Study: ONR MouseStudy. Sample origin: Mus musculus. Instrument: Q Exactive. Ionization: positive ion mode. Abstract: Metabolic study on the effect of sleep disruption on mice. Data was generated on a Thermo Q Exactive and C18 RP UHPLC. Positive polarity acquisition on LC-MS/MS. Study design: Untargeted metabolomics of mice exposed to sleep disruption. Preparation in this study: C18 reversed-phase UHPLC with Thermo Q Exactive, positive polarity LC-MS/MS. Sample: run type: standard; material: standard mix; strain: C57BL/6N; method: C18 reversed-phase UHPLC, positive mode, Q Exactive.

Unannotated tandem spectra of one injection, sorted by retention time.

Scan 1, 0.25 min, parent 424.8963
mz,intensity
90.977,100
91.980,2
158.964,2
220.935,68
221.939,2
288.921,37
289.925,2

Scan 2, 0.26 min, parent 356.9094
mz,intensity
90.977,100
91.980,2
220.935,65
221.939,3
288.921,25

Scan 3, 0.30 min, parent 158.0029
mz,intensity
55.935,9
78.997,8
79.021,36
84.960,11
90.977,6
97.008,34
106.992,39
111.968,6
125.003,100
128.951,12
130.982,3
135.945,5
146.961,7
153.956,3

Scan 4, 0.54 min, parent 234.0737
mz,intensity
57.070,9
84.960,34
151.029,10
158.928,10
166.982,44
169.040,22
176.938,16
179.107,23
190.993,9
204.933,18
210.950,27
211.926,6
222.944,6
234.074,100

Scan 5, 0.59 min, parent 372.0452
mz,intensity
140.068,2
232.073,32
233.077,6
260.068,100
261.071,18
278.078,2
304.058,3

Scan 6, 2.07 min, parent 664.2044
mz,intensity
137.021,5
191.031,5
207.027,16
210.089,100
211.092,11
228.100,79
229.103,8
296.089,5
324.120,10
340.080,4
342.131,19
368.110,18
386.121,79
387.124,16

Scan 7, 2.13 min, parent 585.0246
mz,intensity
92.050,2
108.044,8
116.028,2
156.011,74
271.032,100
314.995,78
315.998,10

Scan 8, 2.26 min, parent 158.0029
mz,intensity
55.935,34
72.937,6
78.997,8
88.969,9
90.948,8
97.008,35
106.992,42
107.950,6
125.003,100
125.961,9
128.951,42
135.945,23
146.961,27
153.956,13

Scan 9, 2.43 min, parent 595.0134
mz,intensity
307.002,29
308.005,20
308.999,100
310.002,27
310.996,11

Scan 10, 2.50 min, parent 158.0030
mz,intensity
55.935,31
72.937,6
78.997,7
88.969,9
90.948,7
97.008,33
106.992,44
107.951,5
125.003,100
125.961,9
128.951,36
135.945,18
146.961,27
153.956,14

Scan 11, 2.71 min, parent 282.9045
mz,intensity
84.960,3
133.086,5
149.944,4
197.012,24
215.022,7
238.086,100
250.939,6
260.933,4
265.164,4

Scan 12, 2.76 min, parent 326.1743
mz,intensity
58.066,51
94.952,6
188.797,7
245.096,32
247.111,7
308.163,58
309.166,7
315.942,7
326.173,100

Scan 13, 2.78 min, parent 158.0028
mz,intensity
55.935,31
72.937,5
78.997,7
88.968,7
90.948,8
97.008,37
106.992,44
107.950,5
125.002,100
125.961,9
128.951,36
135.945,20
146.961,23
153.956,14

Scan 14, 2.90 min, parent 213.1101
mz,intensity
82.945,7
83.022,10
84.959,7
88.076,34
88.953,17
106.963,4
129.048,29
131.929,5
145.043,41
149.940,5
187.089,4
195.132,26
197.110,10
213.112,100

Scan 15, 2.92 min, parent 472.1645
mz,intensity
162.090,5
225.139,17
226.145,5
253.133,10
254.141,10
269.128,6
444.168,8
472.165,100

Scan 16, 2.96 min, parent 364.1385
mz,intensity
57.070,14
68.022,6
79.882,5
90.977,28
149.023,13
167.083,7
176.107,10
204.101,7
216.102,11
222.113,10
250.106,7
258.149,9
364.140,100

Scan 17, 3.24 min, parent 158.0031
mz,intensity
55.935,29
78.997,6
88.968,7
90.948,8
90.977,5
97.008,36
106.992,46
107.950,7
125.002,100
125.961,8
128.951,34
135.945,19
146.961,24
153.956,14

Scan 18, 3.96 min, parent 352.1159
mz,intensity
80.948,5
90.977,36
108.875,3
133.091,3
152.953,3
158.963,3
230.140,5
324.083,3
334.104,16
352.115,100

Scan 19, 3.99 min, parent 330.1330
mz,intensity
80.948,4
90.977,5
124.086,5
165.114,7
207.124,17
217.183,4
220.935,4
284.091,100
285.094,24
289.173,4
302.101,72

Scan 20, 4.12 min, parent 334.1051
mz,intensity
53.926,4
90.977,5
93.926,5
123.932,5
135.003,13
334.104,100

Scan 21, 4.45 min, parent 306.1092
mz,intensity
59.050,3
76.876,2
90.977,16
306.109,100

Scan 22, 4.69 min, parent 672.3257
mz,intensity
268.096,100
269.100,15
286.107,35
287.110,5
314.138,39
315.141,7

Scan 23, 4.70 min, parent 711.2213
mz,intensity
276.090,1
298.074,3
316.085,15
317.088,2
328.085,3
334.096,4
346.096,2
360.075,2
370.060,6
388.070,2
398.091,100
399.094,20
416.102,24
417.105,5

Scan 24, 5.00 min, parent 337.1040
mz,intensity
80.948,1
337.104,100

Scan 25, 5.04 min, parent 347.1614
mz,intensity
55.048,3
70.947,3
80.948,23
90.977,7
98.872,3
103.051,3
190.953,6
220.935,3
264.314,3
288.925,3
347.161,100

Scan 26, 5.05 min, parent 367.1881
mz,intensity
90.977,21
367.189,100
